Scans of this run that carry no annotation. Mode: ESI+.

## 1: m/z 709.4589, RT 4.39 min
{"Mz": [709.4544,707.4054,694.3500,690.4111,673.4252,664.7905,649.5897,646.5673,620.2747,619.0125,617.0035,616.3288,588.1890,582.2057,574.1654,566.3420,531.1234,505.2846,469.7211,462.8514,451.0808,448.1765,441.2188,439.1349,429.0065,398.9947,387.0982,376.7799,367.2721,351.0728,350.9109,234.2319,220.0299,145.9154,133.0853,118.0904],
 "y": [100,6,7,8,10,6,8,7,10,6,6,14,7,7,10,6,8,6,8,6,9,9,6,7,6,7,6,6,9,7,6,8,9,12,7,10]}

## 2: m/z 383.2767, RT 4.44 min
{"Mz": [383.2747,381.3271,359.2020,355.0011,354.0704,345.2057,330.9026,319.2902,317.1980,309.1754,307.2281,255.9482,251.0776,239.1585,223.0727,163.1496],
 "y": [100,23,7,7,9,9,11,7,8,8,13,9,8,11,8,7]}

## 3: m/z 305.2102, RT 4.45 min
{"Mz": [305.2108,303.2494,279.2805,269.1495,259.1927,256.0672,253.1942,220.1355,187.1522,165.1281,107.0821,81.0696],
 "y": [100,3,3,6,3,3,4,5,3,5,3,4]}

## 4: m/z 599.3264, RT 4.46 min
{"Mz": [599.3179,597.3288,595.2623,582.2360,581.4427,581.3919,581.3148,578.1517,563.2859,556.2045,523.1043,494.0334,488.2410,463.2557,455.2776,452.1306,417.8447,399.2003,373.1632,340.2941,339.2924,339.1931,335.0952,317.0641,315.1762,300.9925,294.2072,287.1844,285.1243,265.2533,237.1588,229.1444,170.0929,156.0150,103.0779,98.9843],
 "y": [7,7,7,10,8,6,12,7,8,8,6,7,8,6,6,7,8,6,9,11,100,7,9,11,9,10,7,10,7,7,9,9,6,8,11,17]}

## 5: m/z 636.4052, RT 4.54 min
{"Mz": [636.4088,610.9724,598.2567,597.3376,594.3871,592.8670,587.1710,583.5168,578.9889,578.3808,575.1737,572.0944,564.3416,564.3084,519.1443,512.7675,503.1274,493.2982,490.0210,476.2158,441.1175,426.8327,420.9048,403.3139,374.7463,351.1611,318.2341,310.8515,250.1817,216.1421,209.1268,200.9501,153.0409,135.0007,133.0861,129.0901],
 "y": [100,11,5,8,9,7,9,10,8,6,9,8,9,11,11,7,5,12,9,8,6,6,10,6,9,8,6,8,9,15,13,9,10,9,12,22]}

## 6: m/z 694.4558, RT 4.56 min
{"Mz": [691.9705,690.8236,687.9386,661.3782,658.3983,655.2437,652.3890,649.5043,641.4040,637.8848,633.0798,611.2084,608.5814,605.1105,600.0684,595.3222,591.6163,577.0811,559.1661,545.4474,538.7865,534.8134,461.2592,459.1678,434.1513,427.3592,393.1968,366.8757,348.9526,276.8249,251.1767,243.9236,193.0741,186.1188,133.0782,103.0748],
 "y": [57,61,46,50,59,71,86,46,64,50,77,64,57,54,50,57,50,43,57,50,54,52,52,87,48,48,39,57,68,52,66,80,50,87,50,100]}

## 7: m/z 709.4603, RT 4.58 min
{"Mz": [709.4514,707.4644,706.9575,705.8286,687.1826,654.1972,647.3911,634.0103,631.2079,613.0865,606.2700,587.1772,579.3722,578.8230,560.4435,547.1223,535.7101,511.2600,474.2212,427.6543,407.0674,387.2755,385.4480,362.9728,283.2482,255.1035,226.9573,219.1576,196.1028,186.0776,161.1100,145.1200,145.0827,135.0020,101.0609,80.9473],
 "y": [100,8,10,10,8,10,10,12,8,9,8,9,10,10,14,9,9,10,7,11,7,10,11,13,9,8,11,16,8,12,8,11,11,11,9,11]}

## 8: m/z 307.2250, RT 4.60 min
{"Mz": [307.2265,305.2524,305.2093,285.0976,263.2378,254.8723,169.1203,157.1031,121.1018,111.1125,109.0976,105.0697,83.0831],
 "y": [100,9,7,7,8,11,7,7,8,6,6,6,5]}

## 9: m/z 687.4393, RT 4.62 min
{"Mz": [687.4379,684.9795,684.9000,669.4586,652.3050,643.9189,640.0422,625.4391,623.1661,620.9003,604.3589,565.3643,555.2954,528.1943,497.3330,483.1824,435.2647,412.2662,395.2811,391.1845,366.2519,353.2864,346.7884,306.0531,272.7043,265.1762,245.1507,238.1256,191.1255,179.0965,177.1124,159.1339,145.1168,143.0711,133.0918,87.0436],
 "y": [100,11,12,11,10,7,7,8,7,8,11,8,9,9,7,7,6,7,14,7,9,14,6,10,8,7,7,9,8,13,7,10,9,7,9,11]}

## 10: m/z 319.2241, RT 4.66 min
{"Mz": [319.2287,317.2147,299.1264,234.8748,226.0137,213.9697,203.0556,141.1264,131.9298,113.1234],
 "y": [100,4,7,5,7,6,8,6,3,5]}

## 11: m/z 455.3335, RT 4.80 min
{"Mz": [455.3333,453.3932,453.2430,450.2515,419.3571,417.1555,413.1302,397.1396,375.3295,375.2142,373.1860,371.2973,344.2528,343.2416,335.1289,326.2968,319.2367,309.7837,290.1017,285.7209,285.2666,283.2631,278.8921,263.7339,250.1933,249.0995,225.1500,193.1923,180.9954,157.0480,123.1182,123.0422,80.9437],
 "y": [100,6,4,6,4,9,10,7,6,8,7,4,4,11,7,4,5,4,10,6,7,6,5,6,6,7,8,7,8,6,15,7,8]}

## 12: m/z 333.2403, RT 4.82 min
{"Mz": [333.2415,331.2611,331.2260,314.9662,308.2164,291.1494,240.2712,216.9648,183.0266,115.0386,97.1013],
 "y": [100,3,9,4,4,4,10,4,5,10,6]}

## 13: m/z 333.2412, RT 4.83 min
{"Mz": [333.2388,330.0428,327.1630,313.2145,307.2043,272.9693,263.2422,240.2725,215.1126,214.1252,195.1749,140.0656,95.0827],
 "y": [100,3,4,6,3,5,6,4,6,7,5,9,5]}

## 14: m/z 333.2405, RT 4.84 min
{"Mz": [333.2393,331.1924,255.1123,254.2764,239.0899,236.8327,217.1629,203.0493,187.1468],
 "y": [100,5,5,3,5,5,4,3,5]}

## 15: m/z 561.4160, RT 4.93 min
{"Mz": [561.4152,559.4246,559.3898,559.2945,558.2336,544.4150,543.4016,542.9503,541.3123,539.2990,529.2477,527.3436,526.2727,522.3008,512.2473,505.2714,498.1215,495.3290,472.2952,432.3054,424.6769,393.3656,383.8878,364.2792,359.2267,335.1346,327.3433,325.8078,310.3112,307.2229,284.2570,281.1395,266.0826,263.1252,251.2029,115.0780],
 "y": [100,12,8,6,7,6,25,10,9,11,12,13,6,7,7,8,7,8,8,7,10,8,8,7,10,7,8,7,8,10,6,21,6,7,6,7]}

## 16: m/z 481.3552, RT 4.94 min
{"Mz": [479.7997,479.3715,479.3341,465.3548,463.3438,445.2297,431.3373,429.3316,427.3155,403.4467,401.3394,400.2303,383.3322,345.2439,343.2289,339.2567,321.2714,311.2156,305.2170,303.2359,302.3318,300.2309,299.1456,283.1997,234.9930,231.0752,175.1486,169.1231,165.1645,163.1433,154.0225,153.1003,151.1395,135.1143,123.1170,99.0778],
 "y": [35,65,30,53,47,32,33,52,29,35,62,40,38,30,100,78,29,32,42,35,36,43,29,30,31,34,38,38,33,35,29,43,32,33,43,29]}

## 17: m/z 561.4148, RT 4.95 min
{"Mz": [561.4095,559.4025,550.3242,543.4146,529.2839,522.2934,519.2785,519.1262,506.1441,505.2847,502.4489,500.3175,499.3010,474.3358,453.2875,451.3752,423.3795,414.2129,383.3419,383.1362,356.1458,354.1864,345.0391,337.2291,327.3422,314.1992,301.0718,299.3133,283.2835,276.0905,265.1327,264.1252,247.0498,214.0747,203.1795,103.0728],
 "y": [100,25,8,9,6,10,5,5,6,6,5,5,6,5,6,6,7,6,7,5,6,5,6,8,5,6,6,6,8,5,5,7,6,7,8,6]}

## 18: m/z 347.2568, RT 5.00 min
{"Mz": [347.2571,345.2319,265.2069,258.0407,249.0699,247.2077,235.8963,234.0224,158.0079,127.9984],
 "y": [100,6,2,4,6,4,3,4,4,3]}

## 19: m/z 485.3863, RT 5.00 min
{"Mz": [483.3117,482.3397,469.3876,468.3841,467.3812,450.3795,449.3636,447.3788,431.3863,431.3474,431.3239,430.3456,423.3517,414.3447,405.3368,395.3201,377.2693,366.2729,347.2579,331.2635,323.2209,319.2632,301.2477,282.2617,281.2463,279.2318,250.2490,249.2556,161.0954,153.1349,138.1315,135.1184,133.1021,113.0950,113.0628,103.0734],
 "y": [57,60,60,73,100,39,51,69,36,55,44,56,77,40,70,41,37,46,47,38,36,52,55,49,57,73,41,36,70,68,40,39,44,38,45,39]}

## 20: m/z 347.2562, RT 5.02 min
{"Mz": [347.2583,345.2539,345.1435,343.0794,204.0166,165.0846,161.0146],
 "y": [100,3,2,4,4,5,3]}

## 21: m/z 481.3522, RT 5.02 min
{"Mz": [481.3491,479.3620,479.3299,478.3564,467.3704,465.3752,447.3513,445.2797,423.3491,416.2983,391.1686,378.3485,363.2431,341.3022,339.2501,339.0489,337.2295,329.2463,319.2686,319.2379,315.2719,299.2528,277.2122,245.1615,241.1866,231.0526,217.1951,197.1340,189.1582,169.1233,156.1152,153.1664,123.1154,123.0778,111.0789,101.0578],
 "y": [100,15,12,10,5,13,6,4,5,3,4,3,4,4,22,3,4,5,6,4,4,4,4,4,4,4,4,4,5,4,4,4,7,5,4,4]}

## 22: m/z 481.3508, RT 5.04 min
{"Mz": [481.3500,479.3621,478.2954,463.2025,461.3154,446.2773,445.2893,441.2427,429.3241,423.3649,415.3649,401.9067,401.3354,387.3166,351.2451,347.2838,340.2447,339.2516,337.2661,307.2391,289.2159,287.1963,283.1726,281.2514,273.1880,260.1644,257.2173,245.2309,207.1339,203.1839,185.1219,179.1142,177.1103,155.1406,145.1031,129.0948],
 "y": [100,38,8,6,5,8,6,6,9,8,17,6,10,8,8,7,9,31,9,10,11,8,8,12,7,5,9,7,10,10,10,8,6,12,10,11]}

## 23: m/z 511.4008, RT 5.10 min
{"Mz": [509.3813,508.3594,494.3937,493.3903,493.3358,491.3716,477.3945,476.3770,475.3824,474.3771,439.3430,391.2898,363.2969,359.3009,357.2723,340.2597,339.2524,335.2917,329.2948,327.2637,317.2567,313.2899,301.2856,279.2377,269.2162,267.1988,267.1616,263.2353,227.1260,223.2077,207.1738,193.1245,164.1530,135.1154,125.1223,95.0891],
 "y": [100,10,6,29,4,4,4,5,10,5,10,3,5,5,3,4,11,3,4,3,5,3,3,4,4,3,3,6,3,3,9,4,3,3,3,3]}

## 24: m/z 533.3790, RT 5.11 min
{"Mz": [533.3841,531.3716,530.3450,519.3828,517.3990,513.3488,500.3865,499.3790,497.3403,495.3001,489.4059,473.4176,449.1831,431.2861,355.1949,345.2414,343.2632,340.2382,339.2497,338.2335,294.2447,281.2515,280.9235,263.2344,247.2144,233.1946,231.2071,229.1952,227.1324,223.1358,217.1915,211.0860,205.1649,186.9215,155.1387,136.0999],
 "y": [100,73,5,6,9,9,5,6,6,5,5,5,5,6,4,6,5,5,7,5,6,9,6,6,7,5,7,4,6,5,5,5,6,5,6,5]}

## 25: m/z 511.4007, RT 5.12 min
{"Mz": [511.4017,509.3833,508.3852,495.3953,494.4021,493.3899,491.3826,477.3823,475.3895,473.3633,459.3758,449.3980,422.8711,389.3406,379.2844,370.2827,360.2581,351.2494,349.3109,343.2724,341.3089,339.2709,319.3005,315.2371,299.2589,297.1777,279.2375,265.9605,251.1971,227.1219,217.1806,199.1742,188.1078,179.1449,157.1197,149.8081],
 "y": [10,100,29,12,9,39,10,11,11,10,8,11,9,9,7,8,8,11,9,9,8,8,8,10,7,7,7,7,13,8,8,7,7,11,7,11]}

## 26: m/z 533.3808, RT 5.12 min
{"Mz": [533.3816,531.3636,530.3438,514.3160,513.3097,453.3626,435.3488,416.7256,415.3568,405.3842,403.3694,375.3279,372.2684,352.1864,337.2367,317.2011,285.2178,281.2413,279.2491,273.1657,270.1132,259.1762,253.2097,249.1874,235.1655,231.0419,224.1281,201.1689,193.1193,179.1421,161.0994,157.1233,155.1428,117.0956,95.0835,81.0687],
 "y": [100,79,9,9,7,8,8,7,11,11,7,7,9,7,14,9,7,9,7,8,8,7,7,15,8,8,7,8,7,8,11,7,10,10,9,7]}

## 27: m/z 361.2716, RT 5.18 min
{"Mz": [361.2711,359.2851,359.2598,359.2204,325.1133,225.0378,207.9972,184.8900],
 "y": [100,3,3,4,3,4,2,4]}

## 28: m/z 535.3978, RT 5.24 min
{"Mz": [535.4006,533.6697,533.3803,533.3312,533.2696,532.3616,521.4152,519.4045,501.3945,499.3703,484.3957,483.3784,455.3902,405.3883,389.3363,379.2760,345.3259,345.2794,340.2549,339.2545,320.2388,319.2243,319.1306,299.2602,294.2347,281.3026,261.2286,255.1577,245.1287,221.1530,203.1821,201.0022,152.1454,133.0861,131.0833,81.0662],
 "y": [100,8,25,9,5,7,19,8,8,5,5,6,5,4,4,5,4,11,14,49,6,5,5,4,4,5,4,7,4,5,4,4,5,4,7,4]}

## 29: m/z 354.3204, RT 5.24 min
{"Mz": [354.3249,349.3152,338.2692,337.2959,333.3057,332.3060,331.3034,330.9206,313.2890,302.2907,266.2266,245.2239,217.1662,203.1854,195.1547,172.9904,147.0852,131.0880,129.0697,127.0898,125.1352,117.0714,113.0758,99.0615,97.0972,95.0844,95.0160,82.0727,77.0029,75.0247],
 "y": [46,11,12,14,30,37,100,16,43,19,17,18,20,17,13,15,21,16,19,20,14,19,18,14,42,15,21,25,40,18]}

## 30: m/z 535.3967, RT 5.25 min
{"Mz": [535.3973,533.3796,533.3173,532.3761,501.3994,345.2816,343.2610,340.2530,339.2527,311.2196,255.1502,253.1383,219.1339,82.9448],
 "y": [100,39,4,4,3,2,2,7,66,2,4,5,3,3]}

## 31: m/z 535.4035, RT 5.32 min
{"Mz": [535.3975,533.3789,533.3286,533.2869,532.3380,521.4222,519.4005,517.3793,503.4148,501.3948,499.3340,493.2156,485.3911,483.3782,473.3969,465.3666,407.2845,391.3593,387.3242,349.3065,341.2524,340.2562,339.2507,321.2814,311.2234,295.2270,284.1872,283.2528,283.1836,279.2319,263.2314,253.1412,219.1352,193.1575,157.0844,129.0549],
 "y": [100,22,5,4,4,5,12,4,5,3,4,3,5,3,3,4,3,5,3,3,6,10,48,3,4,3,3,4,6,9,3,3,3,4,4,5]}

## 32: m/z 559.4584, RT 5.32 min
{"Mz": [559.4648,557.3889,543.4904,543.4075,539.3638,521.1631,503.4125,502.6575,480.2673,460.3994,413.2404,391.3567,361.2283,339.2532,339.2146,337.2369,300.2657,299.2538,282.2887,281.2381,263.2356,261.2068,250.1861,245.1534,226.1902,225.1865,211.1481,207.1769,197.1933,185.1338,181.1224,163.1037,147.1194,119.0835,109.1005,98.0676],
 "y": [30,100,16,30,19,14,19,14,17,18,12,16,26,18,13,72,26,19,17,41,14,13,13,12,13,60,13,33,50,13,13,16,12,12,23,15]}

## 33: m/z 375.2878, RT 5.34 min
{"Mz": [375.2885,373.2185,359.2935,333.3276,324.2372,298.0657,237.1266,174.9933,163.1101,130.0946,123.0812],
 "y": [100,8,6,5,5,7,7,6,6,6,6]}

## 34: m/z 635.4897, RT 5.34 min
{"Mz": [635.4855,633.6346,633.4687,633.3675,633.2936,633.2047,632.4547,615.1249,607.3243,606.3536,595.4120,595.3483,593.2374,588.3472,572.3575,555.4482,544.3369,541.3334,479.6965,440.2723,437.2766,411.7096,403.9427,398.2196,357.2333,302.8096,289.1270,269.0632,265.1988,259.1317,195.1004,193.1350,191.1257,185.0097,153.0206,145.1187],
 "y": [100,2,55,3,3,3,11,3,2,2,3,5,3,4,4,3,3,2,3,2,3,2,2,2,3,2,3,2,3,3,3,3,2,2,2,3]}

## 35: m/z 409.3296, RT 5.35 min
{"Mz": [409.3304,407.3548,407.2048,398.2782,395.0165,394.3356,371.3004,349.2046,347.7855,293.2786,292.1627,284.0890,281.1418,235.1250,233.2233,211.9623,123.1157,123.0392,112.1204,97.1059],
 "y": [100,5,4,3,3,3,4,3,2,2,3,2,5,6,5,4,4,8,5,7]}

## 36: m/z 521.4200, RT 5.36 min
{"Mz": [521.4240,519.4012,518.3845,504.4077,503.4077,503.3431,501.3913,487.4156,486.4077,485.3993,467.3847,392.3635,391.3553,389.3114,376.3629,375.3633,371.3065,363.2560,281.2499,279.2310,265.2218,264.2520,263.2365,245.2248,221.1536,153.1292,137.1371,135.1162,129.0533,125.1321,123.1168,111.0444,109.0997,101.0615,97.0990,83.0838],
 "y": [100,19,8,21,90,7,36,8,8,25,17,8,38,8,8,20,14,10,10,14,8,9,23,12,16,9,12,13,35,12,13,15,22,7,13,8]}

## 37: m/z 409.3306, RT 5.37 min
{"Mz": [407.3390,407.2452,391.3563,389.3302,373.3488,371.3681,318.0908,267.2349,255.2318,242.8507,236.9065,177.1575,161.0822,161.0484,154.1213,138.1010,137.1319,133.0603],
 "y": [100,47,27,26,55,25,31,20,31,20,25,29,37,46,31,44,23,37]}

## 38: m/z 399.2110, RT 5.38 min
{"Mz": [399.2119,397.2864,381.3122,378.2756,377.9930,351.1450,349.3146,341.2458,336.8215,331.2970,307.9789,293.2496,288.9667,236.2313,227.0813,154.9995,152.0640],
 "y": [100,6,6,13,11,9,9,7,6,8,7,7,7,7,6,10,8]}

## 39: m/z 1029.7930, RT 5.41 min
{"Mz": [564.4390,563.4270,562.4180,561.4125,559.3931,492.3741,491.3714],
 "y": [4,10,33,100,4,7,22]}

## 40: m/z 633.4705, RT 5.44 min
{"Mz": [633.4686,631.4534,630.4287,617.4855,616.4642,615.4636,613.4536,595.3477,492.3665,491.3616,426.3008,355.2347,353.2276,351.2190,341.2083,339.2481,319.2245,301.2076,299.2656,279.2245,208.1333],
 "y": [100,35,4,1,2,2,1,4,1,1,1,1,4,3,1,2,1,3,1,1,1]}

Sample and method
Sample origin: Homo sapiens
Mass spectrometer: maXis
Title: DrugMetabolism
